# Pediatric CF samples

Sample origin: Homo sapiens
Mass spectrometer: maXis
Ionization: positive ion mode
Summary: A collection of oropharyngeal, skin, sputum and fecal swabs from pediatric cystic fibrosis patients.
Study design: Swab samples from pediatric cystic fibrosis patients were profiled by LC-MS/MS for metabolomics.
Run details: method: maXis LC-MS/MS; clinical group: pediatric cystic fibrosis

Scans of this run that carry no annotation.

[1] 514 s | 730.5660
133.0809:71.8
133.0991:35.6
155.1765:28.8
169.0210:34.0
175.1385:35.6
177.1073:42.2
177.1248:55.4
184.0712:100.0
229.1428:33.8
339.2839:40.9
373.0458:30.1
399.2430:37.5
414.3151:48.5
417.2965:38.3
700.9542:29.0
713.5679:30.9
714.5524:35.6
728.4377:48.3

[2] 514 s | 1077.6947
117.0674:2.6
133.0833:2.8
497.3573:5.9
499.3724:28.1
500.3777:8.3
501.0529:2.7
501.4138:2.6
585.3113:2.9
601.3096:100.0
601.4122:3.1
602.3157:36.9
603.3204:11.5
605.3246:3.0
613.4011:3.5
621.8905:2.6
769.8422:3.0
1073.7570:2.6
1075.6797:6.0

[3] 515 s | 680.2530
184.0730:3.2
243.0932:2.8
337.1020:37.4
338.1092:4.0
365.1336:100.0
366.1380:21.2
367.1396:2.4

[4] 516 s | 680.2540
184.0712:4.9
337.1034:42.3
338.1058:5.9
365.1341:100.0
366.1353:23.9
367.1385:5.0

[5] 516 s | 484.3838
93.0689:15.1
110.0555:11.4
117.0692:11.2
136.0748:14.1
141.0497:13.9
153.1214:14.9
154.0805:11.7
177.1650:15.1
181.0987:10.6
181.1608:12.1
197.1257:15.0
263.1340:11.0
267.1587:12.1
401.2491:10.6
436.3924:10.9
481.2805:15.1
482.3750:12.6
484.3792:100.0

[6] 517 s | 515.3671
123.0407:5.5
131.0824:4.9
133.0945:5.4
165.0965:4.8
177.0856:5.4
181.0811:5.3
193.1904:8.0
195.0289:10.0
249.1698:5.0
395.2924:10.1
397.2755:4.7
398.2979:4.9
417.3013:5.3
445.2435:5.7
457.3224:6.0
497.3626:10.4
513.3574:14.8
515.3727:100.0

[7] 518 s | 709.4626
184.0717:11.5
293.2189:4.8
323.0792:4.6
337.1002:8.9
357.2582:7.7
358.2685:5.5
365.1346:100.0
366.1400:30.7
367.1118:5.3
367.1392:8.5
395.2414:5.9
447.2898:4.7
528.4596:6.4
529.4904:6.1
569.3032:5.2
707.1707:6.8
707.4661:8.4
709.4600:55.6

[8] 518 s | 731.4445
163.0695:10.6
164.0714:6.0
184.0705:28.4
243.2031:5.7
258.1846:5.2
261.2485:5.6
265.2525:5.4
275.0929:5.4
295.2232:6.6
306.2805:10.8
320.2932:6.0
339.3141:5.1
421.2701:6.1
469.2954:7.0
532.4615:5.3
729.4543:15.4
729.5200:8.6
731.4406:100.0

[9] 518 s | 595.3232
99.0035:11.9
101.0190:7.6
152.9899:16.9
162.9768:28.7
180.9858:100.0
198.9978:10.8
234.9952:35.8
237.0467:16.4
244.9798:7.6
261.2541:8.4
262.9899:56.6
263.9933:7.0
281.0047:7.8
319.0572:9.6
337.0980:9.0
353.0667:7.7
413.3776:9.8
593.3843:12.0

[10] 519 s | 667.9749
117.0878:37.9
133.0810:24.6
159.1353:17.3
175.1293:48.0
233.1719:57.0
283.2573:24.1
291.2192:22.8
325.1967:61.1
326.2065:21.3
331.2252:18.2
337.1069:20.1
365.1354:100.0
389.2492:23.5
429.2766:21.2
505.3315:24.7
621.4055:18.3
665.4401:77.3
666.4399:35.3

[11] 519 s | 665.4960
117.0847:50.3
137.1014:23.9
173.1134:26.5
175.1301:92.3
215.1402:25.8
233.1714:100.0
291.2128:29.8
325.1975:70.8
337.1037:70.3
349.2524:24.3
365.1369:97.0
366.1354:30.7
389.2557:54.4
425.3183:25.6
465.3484:28.3
484.4238:26.7
487.3447:25.8
663.4477:28.8

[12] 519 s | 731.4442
114.1347:6.5
184.0710:38.8
185.0742:5.8
190.1142:6.0
197.1219:5.3
263.2491:5.6
275.1957:7.9
278.2452:4.8
307.2761:7.1
320.0999:5.6
335.1726:5.2
338.1076:4.8
365.1259:6.2
370.2831:5.2
585.3401:5.8
608.4676:6.0
729.4812:6.1
731.4465:100.0

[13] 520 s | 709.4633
143.1092:2.7
184.0686:7.8
227.1329:4.6
267.1231:3.2
279.0587:3.1
329.2488:3.0
337.1017:8.9
338.1053:6.1
357.2603:5.3
365.1328:100.0
365.2155:3.2
366.1354:18.1
395.2379:7.5
401.2896:6.0
505.3509:2.8
706.4770:5.1
707.4487:4.9
709.4629:42.7

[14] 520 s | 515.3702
91.0506:4.0
109.0954:5.6
143.0817:4.3
148.1136:4.0
166.1224:3.9
223.1290:4.7
237.0453:4.9
371.2446:4.2
372.2527:5.7
385.1343:6.2
405.2740:4.2
415.2162:4.3
415.2750:5.2
445.3614:5.4
461.3307:3.9
481.3159:4.9
513.3497:11.9
515.3680:100.0

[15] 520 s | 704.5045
85.0975:4.3
123.0940:3.9
125.0919:4.4
163.0730:17.7
184.0701:22.6
184.0946:5.9
229.2124:4.5
273.2386:4.9
295.2157:4.8
349.2464:4.2
365.1335:100.0
366.1361:7.7
547.3206:6.3
564.3749:4.7
687.4740:9.9
688.4730:5.4
701.4474:8.7
702.4423:6.2

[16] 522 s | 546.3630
169.0465:5.6
177.0505:21.1
179.0669:20.5
195.0630:8.2
205.0480:8.6
207.0625:22.8
223.0577:57.7
224.0611:7.5
233.0414:5.0
241.0677:10.7
251.0522:100.0
252.0552:12.0
269.0623:27.3
279.1203:11.4
297.1326:7.7
307.1168:9.9
325.1257:16.4
337.1057:4.7

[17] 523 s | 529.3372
169.0452:19.2
177.0504:65.8
178.0556:8.9
179.0673:35.6
195.0620:26.4
197.0775:9.0
205.0457:20.1
207.0636:19.7
208.0628:6.1
221.1143:8.8
223.0572:100.0
224.0602:16.2
225.0674:8.3
233.0411:8.0
241.0649:9.5
251.0526:86.3
269.0624:26.8
279.1247:8.3

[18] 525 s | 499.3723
105.0654:4.1
129.1005:6.3
133.0981:5.9
153.0508:5.5
159.1115:4.1
161.1268:4.0
165.1187:4.6
175.1453:4.5
197.0771:5.0
237.0987:4.1
264.1577:5.4
329.2458:4.6
363.2390:4.1
381.2767:4.5
399.2769:3.8
423.0071:4.6
497.3578:40.5
499.3668:100.0

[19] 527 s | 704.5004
175.1335:7.7
176.1290:9.4
184.0710:22.2
189.1313:8.7
217.1628:7.8
233.1703:11.5
291.2130:6.9
337.1030:7.5
339.2932:14.9
365.1343:100.0
366.1400:11.6
462.2929:7.7
563.3723:7.7
563.5059:8.3
687.4755:45.5
688.4711:13.0
701.4766:50.5
702.4810:23.2

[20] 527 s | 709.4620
139.1037:6.2
177.1188:5.9
184.0701:18.8
185.0684:7.0
261.1045:6.5
272.1748:5.4
277.2147:10.9
279.0540:8.7
309.2774:7.2
357.2638:8.1
365.1339:100.0
366.1361:24.0
420.2244:5.7
445.3134:6.5
505.3543:7.6
706.4506:7.9
707.4696:7.1
709.4619:51.8

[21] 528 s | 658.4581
89.0457:8.3
109.0966:13.0
115.0716:20.2
117.0852:7.4
163.0691:6.9
164.9195:9.1
267.1634:10.4
275.0959:10.5
279.0158:9.2
310.2748:7.5
367.2659:7.7
451.3299:10.4
643.4614:17.1
655.4092:8.3
655.4440:7.1
655.4944:8.3
656.4338:7.7
658.4509:100.0

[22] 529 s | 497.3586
143.0831:10.2
143.1032:9.8
146.0986:11.1
155.0688:20.1
157.0980:11.5
159.1129:13.2
183.1132:11.7
267.2319:9.0
283.2545:22.2
284.2633:13.9
313.1554:9.6
323.2260:15.3
381.2462:9.9
397.2688:10.5
466.3325:19.6
467.3337:14.7
495.3456:34.5
497.3547:100.0

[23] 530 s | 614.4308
89.0542:2.0
129.0104:2.4
183.1440:2.1
212.1395:3.3
249.1346:2.1
262.1106:2.3
268.1528:2.2
293.0613:2.4
310.2793:4.5
311.2869:3.8
317.1664:9.9
337.1049:2.3
357.3237:2.2
414.3694:3.7
458.3329:2.1
472.3286:2.1
611.4377:2.1
614.4301:100.0

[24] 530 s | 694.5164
117.0866:35.5
133.0818:9.8
175.1299:23.6
233.1709:39.2
291.2098:11.7
291.2667:8.9
309.2772:100.0
337.1039:28.4
365.1341:9.9
367.2741:9.0
381.1137:12.5
407.2970:11.8
505.3282:9.7
679.4500:11.7
679.5125:9.3
691.4327:15.9
691.4706:9.8
692.4357:11.0

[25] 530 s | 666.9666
101.0917:6.5
115.0702:14.2
151.0708:6.6
157.1155:6.5
185.1136:11.0
186.1235:8.6
233.1717:7.2
239.2729:6.7
249.1641:7.7
325.1547:7.3
325.1938:14.8
351.1115:7.4
365.1355:56.9
445.2784:12.6
447.2905:8.0
503.3190:7.1
664.4838:9.8
665.4340:100.0

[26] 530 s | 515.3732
119.0804:7.8
147.1096:4.0
155.0688:5.3
173.0964:4.6
189.1176:5.6
239.2319:4.6
240.0637:4.5
315.2964:4.4
323.1758:3.9
371.2503:4.9
397.2653:4.3
415.2800:8.0
422.4781:4.0
457.3406:4.1
474.3153:4.0
498.3674:3.9
513.3467:20.3
515.3708:100.0

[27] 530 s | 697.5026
117.0861:38.8
175.1291:44.1
177.1051:21.9
277.2166:9.9
291.2220:15.9
309.2751:100.0
310.2793:28.7
337.0910:12.7
349.2516:13.0
367.0580:13.5
407.2898:23.4
423.1313:21.7
447.2896:15.9
561.3670:10.7
655.4053:10.0
679.4983:12.7
680.4910:10.0
695.4537:12.7

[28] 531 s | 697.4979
175.1292:34.1
177.1139:11.9
186.1201:15.7
215.1451:11.9
233.1748:28.3
234.1759:12.0
291.2158:17.3
309.2761:100.0
337.1064:15.3
389.2503:15.8
423.1315:15.1
466.3386:13.8
479.2025:10.1
505.3386:14.6
553.2623:15.0
695.4434:18.0
695.4673:23.8
697.5015:22.0

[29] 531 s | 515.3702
95.0846:4.1
96.0852:3.8
131.0784:4.1
165.0928:4.5
181.0463:4.1
193.0450:3.8
229.1143:4.2
231.1106:4.0
267.1522:4.8
313.2085:4.0
347.2188:6.3
381.2725:4.5
382.2880:6.5
415.2788:6.6
422.4757:5.7
469.3371:4.0
513.3511:12.7
515.3695:100.0

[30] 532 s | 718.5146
142.0825:10.5
154.0818:16.3
184.0713:18.8
282.2787:12.2
306.2764:100.0
307.2844:25.3
308.2911:22.1
313.2736:8.1
337.1100:7.1
417.2202:6.9
421.1168:8.0
421.1815:11.3
538.4445:21.2
539.4371:8.4
540.4564:8.1
715.4350:17.1
716.4477:7.3
716.4879:8.3

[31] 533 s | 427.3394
105.0662:7.3
107.0799:10.6
109.0976:8.1
121.0976:7.8
131.0787:6.8
145.0989:6.3
150.1328:7.3
181.0811:6.0
186.1351:6.1
203.1770:7.0
211.1462:5.8
215.1372:5.3
265.1423:6.2
287.1959:6.9
313.2028:7.0
315.2307:8.6
333.2297:6.0
427.3367:100.0

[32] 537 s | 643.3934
157.0924:5.3
227.1232:5.4
249.0007:7.1
267.0115:24.4
285.0196:6.5
295.0016:9.7
313.0175:16.1
323.0857:6.1
331.0334:8.5
333.1526:5.1
337.1053:13.9
338.1076:6.7
365.1275:7.1
369.0848:5.1
640.4141:7.1
641.4061:5.6
641.4608:16.1
643.3904:100.0

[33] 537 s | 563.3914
153.0491:14.6
154.0905:13.7
171.0278:9.1
171.0612:26.2
207.0986:16.1
207.1347:63.4
208.1346:12.4
247.2408:9.1
249.1436:15.1
251.1213:39.7
259.1738:9.1
261.1088:18.4
292.2695:11.5
309.2757:100.0
310.2792:11.4
505.3373:11.7
526.3879:11.2
561.3949:11.0

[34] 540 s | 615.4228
89.0543:6.5
133.0806:6.6
140.0612:5.7
160.9484:5.1
183.0981:6.1
199.0002:5.7
203.1797:5.3
221.1010:6.5
285.0216:8.4
295.0865:6.4
305.1401:5.0
317.1744:11.3
319.1750:5.4
421.3093:5.1
481.3705:5.2
613.3751:21.8
613.4052:19.8
615.4202:100.0

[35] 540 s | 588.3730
153.0140:2.3
165.0170:8.4
167.1050:2.3
190.9953:13.6
209.0041:50.0
210.0089:4.1
227.0169:5.5
237.0006:100.0
238.0039:9.4
255.0108:75.0
256.0109:3.8
257.0156:2.5
265.0664:2.1
311.0713:7.5
400.1898:2.1
585.4260:2.1

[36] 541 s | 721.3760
149.0527:6.0
156.1051:5.7
184.0663:9.5
199.1301:8.6
243.2294:5.4
284.1171:5.9
308.2896:9.9
309.1669:5.1
323.0789:7.9
337.1075:10.3
350.9690:6.4
365.1371:5.7
389.2500:6.7
481.1089:5.4
718.5046:5.3
719.4376:5.8
719.5048:8.2
721.3755:100.0

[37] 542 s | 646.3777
223.0206:16.7
239.0164:11.9
249.0003:43.7
267.0103:87.1
285.0231:44.8
305.1704:18.2
313.0181:44.9
323.0735:19.7
337.1060:11.4
339.1020:12.1
365.1343:75.2
366.1392:24.4
377.1623:11.5
397.1448:15.5
499.2118:14.1
643.3911:100.0
643.4724:21.9
644.3962:61.5

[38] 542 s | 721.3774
226.0380:7.6
284.2642:8.9
308.2908:15.1
337.1046:20.7
338.1062:8.8
357.2609:8.7
365.1520:9.8
411.4507:7.6
435.2898:10.1
459.3376:9.6
525.3466:7.6
619.3018:7.6
651.3239:8.1
665.3171:9.6
718.4243:11.4
718.4719:10.8
719.4606:10.2
721.3749:100.0

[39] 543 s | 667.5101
99.0667:4.9
164.9214:6.3
195.0978:6.6
227.1220:5.5
283.1981:4.9
295.2155:6.5
325.1951:10.3
326.2010:5.2
345.2724:4.8
353.2586:6.8
365.1357:32.7
385.2344:4.8
401.2898:6.1
439.3453:5.3
477.3237:5.0
665.3665:8.1
665.4337:30.1
667.5117:100.0

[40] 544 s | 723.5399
87.0377:12.5
117.0852:17.4
137.1031:16.1
175.1285:36.0
195.1428:15.7
233.1710:14.8
251.1816:18.2
291.2093:13.0
337.1063:21.0
349.2576:10.5
407.3037:10.2
425.3105:12.5
553.4297:10.5
621.4207:11.5
720.4750:11.3
721.3170:11.0
721.3812:100.0
721.4861:17.7

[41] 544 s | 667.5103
111.0769:10.6
120.9834:9.7
193.0790:10.7
219.0375:10.5
235.0310:19.5
245.1499:12.0
285.0268:10.6
325.1996:17.0
337.0984:12.5
337.2372:10.6
357.2616:18.2
358.2584:19.8
365.1356:66.2
499.3336:10.6
558.4732:10.1
665.3417:13.4
665.4356:60.4
667.5082:100.0

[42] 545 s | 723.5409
117.0866:45.1
175.1312:39.2
186.1210:28.3
215.1529:17.1
231.1555:18.0
233.1706:46.3
234.1735:17.3
261.1034:13.1
291.2193:19.9
337.1020:13.9
365.1332:15.0
367.2654:17.4
389.2453:14.4
425.3143:14.3
447.2831:16.7
483.3538:14.0
621.4084:14.4
721.3774:100.0

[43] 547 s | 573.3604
137.0160:8.2
139.0359:5.8
165.0150:14.7
171.0251:5.3
183.0245:27.4
185.0432:6.4
193.0118:11.6
211.0178:14.5
239.0152:16.2
257.0261:100.0
258.0292:8.8
275.0417:5.6
313.0849:6.4
337.1063:6.7
365.1367:10.8
571.3354:5.3
571.3622:6.5
571.4056:6.5

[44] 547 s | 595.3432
139.1090:1.5
149.0561:1.0
157.1173:1.3
173.1298:1.0
183.0269:1.6
199.1359:1.4
257.0264:1.6
258.0281:2.1
259.0266:1.0
465.2069:5.1
466.2083:1.9
483.2148:3.4
521.2595:1.0
539.2816:15.2
540.2830:3.9
541.2803:1.0
593.4007:1.1
595.3435:100.0

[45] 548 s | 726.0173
117.0880:95.4
157.1185:25.6
175.1279:100.0
186.1222:24.1
233.1711:85.1
244.1595:33.7
291.2172:39.3
367.2679:26.3
389.2451:34.4
465.3400:31.0
505.3321:37.1
563.3797:46.9
679.4531:43.0
723.3766:22.7
723.4754:25.6
723.5126:23.7
724.4973:23.1
726.0256:25.4

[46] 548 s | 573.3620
163.1454:4.3
165.0183:12.4
167.0349:5.6
171.0252:15.3
183.0257:12.5
184.0285:5.7
211.0251:12.7
229.0270:3.6
239.0181:25.8
243.0134:3.2
249.1105:3.5
257.0272:100.0
258.0331:9.8
261.1106:4.1
323.1451:3.3
337.1064:4.4
365.1340:6.1
571.4103:3.9

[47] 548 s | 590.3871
165.0148:6.0
167.0303:2.7
183.0245:6.5
211.0207:7.9
239.0160:17.6
257.0263:100.0
258.0299:11.1
259.0334:2.2
275.0396:3.6
313.0883:4.5

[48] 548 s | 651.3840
105.0645:3.6
139.1035:2.7
206.9994:11.7
232.9819:12.2
250.9929:5.3
260.9776:3.4
268.9994:2.6
278.9881:61.0
296.9992:5.7
335.0546:11.6
336.0510:5.3
337.1032:100.0
338.1014:18.0
339.1080:6.3
391.1129:3.4
648.4630:3.5
649.3241:3.6
649.4690:3.9

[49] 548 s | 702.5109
133.0821:4.1
184.0703:5.2
291.2148:4.4
337.1043:5.7
339.2823:8.9
351.0689:4.5
365.1292:4.5
425.1406:5.6
522.4482:6.0
523.4506:4.0
540.4583:100.0
541.4624:33.3
542.4398:57.4
543.4406:21.2
699.4424:4.4
699.4934:4.1
700.4385:3.9
702.5074:21.6

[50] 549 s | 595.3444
98.0309:1.7
109.0978:2.1
147.1132:1.8
199.1272:4.2
239.0195:1.7
257.0317:2.2
258.0223:1.9
463.1959:3.1
465.2082:4.3
483.2174:2.2
521.2736:1.7
537.2706:4.5
539.2767:18.6
540.2789:3.9
541.2794:1.9
592.4271:2.2
593.3217:12.2
595.3441:100.0

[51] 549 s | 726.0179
117.0860:45.2
157.1148:23.8
175.1303:100.0
186.1207:41.6
233.1719:83.9
234.1740:22.0
291.2139:70.5
349.2547:32.8
367.2675:22.8
389.2523:61.1
447.2903:48.6
465.3434:22.8
523.3788:24.5
563.3710:31.8
621.4161:24.4
679.4594:22.2
723.3889:27.0
726.0170:26.8

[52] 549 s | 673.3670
93.0622:4.3
125.0529:4.4
163.0721:5.6
184.0674:4.0
279.0849:6.6
279.1227:12.7
305.0613:4.0
347.2252:3.7
389.1817:3.4
407.2009:58.3
408.2097:10.9
487.1806:5.0
543.2394:5.2
573.3063:5.3
599.2909:4.1
617.3070:8.1
671.4041:3.7
673.3689:100.0

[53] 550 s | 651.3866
149.8857:3.8
207.0030:14.7
225.0174:3.6
229.1931:4.1
232.9836:8.0
250.9921:16.6
263.0667:5.1
278.9868:82.7
296.9984:16.3
335.0535:10.2
337.1025:100.0
338.1061:23.5
339.1119:5.9
353.0581:5.6
409.1243:10.4
410.1293:5.5
419.1797:3.6
649.4828:8.9

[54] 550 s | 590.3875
165.0232:9.9
167.0257:10.3
183.0263:20.1
190.9980:15.1
199.1303:12.8
209.0055:54.6
210.0080:19.5
211.0182:26.8
227.0177:14.9
237.0000:47.7
239.0132:20.4
255.0122:53.3
257.0246:100.0
258.0296:8.9
265.0636:12.6
283.0806:8.6
481.2048:8.1
537.2646:39.9

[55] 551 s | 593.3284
133.0845:7.0
141.1540:6.6
157.1179:7.2
165.0160:7.1
183.0324:8.7
199.1308:31.4
211.0270:9.6
221.0961:6.4
257.0282:91.3
425.1400:12.3
437.2207:7.7
463.1888:8.7
481.2030:14.3
537.2633:37.2
538.2787:10.4
539.2820:9.8
591.4167:12.9
593.3310:100.0

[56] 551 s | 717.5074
117.0853:22.5
230.1415:18.7
233.1700:49.0
235.1581:14.6
291.2129:18.8
306.2787:100.0
308.2916:12.1
483.3707:12.5
495.1916:20.0
542.4434:20.3
547.3589:12.1
556.4578:89.7
557.4568:48.6
558.4163:13.1
701.4987:15.7
702.5018:15.7
715.3787:16.1
715.5135:16.4

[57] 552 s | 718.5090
115.0761:13.8
117.0882:13.7
133.0890:13.7
154.0829:24.2
172.0904:13.0
184.0725:18.1
190.1042:15.5
306.2798:100.0
308.2953:36.6
426.3896:11.6
505.3371:15.4
529.3447:10.7
538.4408:11.1
539.4834:12.0
556.4547:91.6
557.4608:27.2
558.4609:17.8
715.4518:11.6

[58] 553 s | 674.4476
249.0748:13.6
251.1299:26.7
277.0696:28.1
283.0889:11.9
305.0648:86.6
306.0654:13.4
323.0752:100.0
324.0847:14.3
333.1275:15.6
337.1006:16.9
365.1344:22.0
379.1358:61.6
380.1396:17.5
407.2013:20.1
408.2107:12.4
435.2018:33.2
617.3041:11.5
671.4661:19.9

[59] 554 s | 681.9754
117.0882:3.1
196.9999:3.0
203.1268:3.7
271.0738:3.1
289.0916:5.1
315.2829:2.7
337.1008:10.7
337.2711:3.7
338.1104:5.4
345.1538:5.2
365.1333:41.5
366.1338:10.8
367.1401:3.9
457.2931:3.1
663.6289:2.8
679.4009:100.0
679.4772:8.1
680.3993:46.4

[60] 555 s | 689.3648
153.0885:8.5
171.0286:7.3
197.0059:19.9
215.0148:13.9
253.1028:7.0
271.0769:14.2
275.2057:6.8
365.1320:6.7
395.2012:7.7
423.1970:15.1
479.2589:62.5
480.2655:9.0
497.2755:26.7
545.3024:9.9
633.2970:12.4
687.4343:16.6
687.5067:27.8
689.3575:100.0

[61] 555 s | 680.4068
131.0801:5.2
157.1168:5.2
177.1141:6.2
197.0019:6.5
227.1240:5.3
229.0278:6.3
233.0280:11.8
271.0809:5.9
277.0635:6.3
337.1015:35.3
338.0983:8.8
365.1335:100.0
366.1390:29.8
367.1422:5.6
482.4053:5.5
677.3840:8.9
678.3849:5.3
680.4066:56.1

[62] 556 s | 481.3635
85.0624:5.0
95.0781:6.3
123.0751:4.6
131.0822:7.8
143.1013:6.1
145.0965:6.5
161.0886:6.5
174.1010:9.4
175.1395:5.7
205.1183:5.6
257.1916:6.1
260.1281:5.1
339.3037:8.6
421.2724:4.7
441.3467:4.6
479.3414:7.7
479.4462:5.6
481.3626:100.0

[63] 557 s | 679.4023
133.0975:6.3
134.1004:6.4
139.1146:6.6
149.0936:6.4
199.1344:7.4
201.1200:8.6
230.0874:7.0
261.1043:10.4
276.2018:6.5
337.1025:42.6
338.0960:12.1
365.1331:100.0
366.1350:31.1
367.2756:7.4
623.3274:7.6
677.3788:15.4
677.4510:16.4
679.3988:98.8

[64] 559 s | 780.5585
133.0870:9.4
146.9785:23.3
184.0689:100.0
191.1632:9.1
215.1409:11.6
239.1457:9.8
309.2775:21.2
337.1048:17.5
365.1400:10.4
466.3726:9.8
585.4106:10.8
599.4969:24.6
723.4899:14.4
724.4899:12.5
777.4976:13.8
778.4035:15.3
778.5451:15.1
780.5541:85.1

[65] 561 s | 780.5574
113.0420:10.2
133.0821:12.4
184.0682:63.4
213.0695:9.5
213.1173:10.6
215.1226:27.1
216.0607:9.8
309.2739:69.3
337.1018:16.0
405.2100:9.7
599.5197:9.6
723.5131:13.0
777.4019:33.3
777.5483:12.8
777.5862:12.3
778.4011:13.3
778.5532:11.7
780.5575:100.0

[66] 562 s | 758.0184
117.0879:17.8
157.1110:9.9
175.1290:13.6
184.0695:100.0
233.1726:19.9
273.1851:8.5
302.2064:8.7
389.2486:11.5
447.2950:21.3
505.3393:11.6
560.5067:8.9
563.3763:12.4
621.4076:7.7
722.5530:7.6
737.5078:9.7
747.0412:8.9
755.5474:19.2
758.0223:47.1

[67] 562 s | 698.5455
131.0682:12.3
157.0799:9.4
201.1453:8.7
221.1492:11.3
261.1260:9.4
275.0464:11.5
305.0594:18.0
311.2914:100.0
312.2966:12.9
321.0539:37.2
349.0537:14.6
351.0737:13.1
367.0626:28.8
377.1173:11.8
405.1232:10.2
423.1288:9.6
508.3745:12.1
696.4709:9.3

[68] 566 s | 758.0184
101.0947:5.5
117.0889:5.5
157.1021:4.6
175.1278:12.4
184.0698:100.0
215.1435:6.5
331.2270:4.5
390.2487:4.6
447.2944:13.7
503.3135:5.8
505.3380:4.4
506.3246:4.3
560.4951:4.2
563.3775:8.5
755.5381:12.2
755.5800:7.1
756.5098:14.1
758.0179:32.3

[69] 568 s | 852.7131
135.1117:6.7
171.0970:8.8
184.0710:17.2
193.1197:9.2
195.1384:8.2
222.1408:7.4
227.2395:12.9
283.2618:100.0
307.1563:7.0
387.2213:8.4
505.6014:7.8
507.3684:8.8
589.4865:6.6
661.4662:8.0
723.4958:8.8
781.5698:8.4
849.6145:9.7
850.6241:9.4

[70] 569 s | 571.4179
129.0107:10.3
136.1121:7.4
147.1112:8.6
163.1204:7.1
167.1041:8.3
193.1193:8.2
221.1893:9.0
225.1378:9.2
235.1267:8.2
236.1678:9.3
287.1548:8.1
331.2908:7.4
332.1609:12.4
335.2620:9.8
365.1240:7.4
554.4617:8.2
569.4256:17.8
571.4207:100.0

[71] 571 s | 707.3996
188.1466:2.4
227.1272:2.2
313.0186:3.2
314.0229:2.4
365.1347:8.5
366.1397:2.2
483.3563:2.2
505.2844:2.3
533.2812:2.3
577.2619:5.3
578.2817:2.5
595.2676:2.0
633.3305:2.7
651.3300:15.8
652.3339:3.5
705.3861:2.6
705.4615:2.7
707.3957:100.0

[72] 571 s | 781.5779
115.0687:23.3
117.0878:50.0
137.1274:25.8
146.9781:24.1
175.1293:100.0
184.0711:77.0
233.1709:37.3
242.1648:22.3
244.1627:27.4
291.2143:31.8
331.2333:22.6
407.2947:28.3
723.4808:29.9
737.4858:24.4
778.4258:36.5
779.4534:30.2
779.5638:23.0
781.5724:45.5

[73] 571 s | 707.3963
184.0693:3.1
295.0083:3.5
313.0117:2.9
314.0140:2.5
315.0172:1.4
365.1341:5.7
427.1521:1.8
521.1925:3.0
577.2579:6.1
578.2748:1.7
595.2705:1.4
607.3074:1.4
651.2806:2.2
651.3326:10.6
652.3398:2.1
705.3616:1.8
705.4797:2.5
707.3970:100.0

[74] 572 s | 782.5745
115.0709:14.9
117.0859:18.3
146.9767:27.8
175.1284:23.0
184.0693:100.0
291.2122:15.3
367.2666:14.9
371.2382:13.5
389.2483:10.9
447.2907:20.5
563.3700:13.5
577.5223:15.3
599.5006:28.1
622.4163:12.2
679.4635:12.7
723.4904:38.9
780.5666:26.9
782.5659:36.6
